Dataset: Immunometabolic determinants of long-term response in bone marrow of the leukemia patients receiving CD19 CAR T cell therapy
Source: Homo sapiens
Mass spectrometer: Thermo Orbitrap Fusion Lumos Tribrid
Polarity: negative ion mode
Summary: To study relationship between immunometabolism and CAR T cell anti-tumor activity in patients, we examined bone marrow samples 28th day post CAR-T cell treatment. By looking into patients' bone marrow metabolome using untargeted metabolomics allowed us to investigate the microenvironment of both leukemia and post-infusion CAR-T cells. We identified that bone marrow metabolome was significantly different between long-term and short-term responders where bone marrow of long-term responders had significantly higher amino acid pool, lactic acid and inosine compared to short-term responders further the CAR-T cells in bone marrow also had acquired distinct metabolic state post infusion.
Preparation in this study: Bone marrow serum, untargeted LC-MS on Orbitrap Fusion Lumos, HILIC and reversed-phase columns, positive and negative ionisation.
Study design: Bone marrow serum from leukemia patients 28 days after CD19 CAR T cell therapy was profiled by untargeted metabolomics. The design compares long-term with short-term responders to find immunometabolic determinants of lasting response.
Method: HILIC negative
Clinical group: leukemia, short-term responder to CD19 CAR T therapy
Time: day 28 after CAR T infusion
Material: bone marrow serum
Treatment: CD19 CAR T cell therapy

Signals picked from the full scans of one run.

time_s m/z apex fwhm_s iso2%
131 287.076 7.5e4 6 -
131 147.947 1.2e5 27 -
131 265.947 7.5e4 21 -
132 177.056 1.0e5 23 -
132 119.976 4.4e5 34 -
132 253.108 8.4e4 15 -
133 136.892 7.7e5 10 -
133 215.014 1.9e5 15 -
133 132.900 1.3e5 9 -
133 286.000 1.1e6 240 -
133 263.950 2.3e5 42 -
133 197.043 2.0e5 12 -
133 265.108 1.8e5 19 -
133 603.350 1.0e5 29 -
133 375.180 9.1e4 9 -
133 166.994 8.4e4 44 -
133 137.892 8.3e4 6 -
134 407.281 6.5e5 12 -
134 217.034 2.9e5 10 -
134 241.083 2.4e5 12 -
134 283.999 2.2e5 13 -
134 431.211 2.2e5 21 -
134 610.373 1.0e5 9 -
134 467.302 9.9e4 12 -
134 273.061 7.9e4 5 -
134 295.228 7.4e4 15 -
135 160.937 3.7e5 50 -
135 116.933 1.9e5 52 -
135 226.978 7.8e4 4 -
135 99.926 8.2e5 74 -
135 135.895 2.6e5 10 -
135 178.815 1.0e5 11 -
135 176.817 7.4e4 7 -
136 336.255 1.7e5 10 -
136 309.897 1.1e5 6 -
136 298.120 1.0e5 19 -
136 281.959 9.1e4 16 -
136 364.012 7.7e4 7 -
136 136.028 2.7e5 11 -
136 288.009 2.4e5 154 -
136 158.950 2.3e5 6 -
136 116.010 2.0e5 86 -
136 471.729 1.7e5 17 -
136 331.192 1.7e5 15 -
136 139.040 1.5e5 13 -
136 279.961 9.1e4 14 -
137 92.025 4.4e5 10 -
137 158.945 2.6e5 66 -
137 212.911 2.0e5 7 -
137 169.051 1.2e5 16 -
137 178.297 1.2e5 12 -
137 267.160 7.8e4 10 -
137 151.071 9.4e4 55 -
137 182.032 8.4e4 18 -
137 95.952 8.0e4 16 -
137 183.012 7.8e4 30 -
137 238.078 7.6e4 13 -
138 119.017 1.1e6 66 -
138 156.945 6.8e5 75 -
138 401.088 4.8e5 8 -
138 145.087 3.9e5 18 -
138 159.943 2.5e5 74 -
138 315.146 2.1e5 29 -
138 247.073 2.0e5 12 -
138 214.965 1.9e5 14 -
138 121.044 1.6e5 19 -
138 199.007 1.5e5 15 -
138 299.186 1.2e5 24 -
138 556.353 1.1e5 25 -
138 604.362 1.0e5 25 -
138 100.934 1.0e5 17 -
138 214.058 9.1e4 10 -
138 226.145 8.3e4 6 -
138 125.061 8.0e4 10 -
138 353.216 7.9e4 24 -
138 255.114 7.6e4 30 -
138 242.176 1.4e6 18 -
138 167.035 1.0e6 9 -
138 283.080 4.9e5 52 -
138 405.265 4.3e5 10 -
138 217.042 4.1e5 17 -
138 158.950 4.1e5 5 -
138 143.071 3.9e5 15 -
138 228.160 3.3e5 18 -
138 263.940 3.1e5 18 -
138 162.020 2.8e5 14 -
138 579.351 2.5e5 28 -
138 481.314 2.1e5 41 -
138 506.325 2.0e5 43 -
138 157.051 2.0e5 30 -
138 147.066 1.9e5 19 -
138 171.066 1.7e5 18 -
138 181.051 1.7e5 14 -
138 190.051 1.6e5 59 -
138 185.082 1.5e5 20 -
138 215.002 1.4e5 25 -
138 214.145 1.3e5 14 -
138 111.009 1.3e5 29 -
138 365.268 1.2e5 18 -
138 215.129 1.2e5 13 -
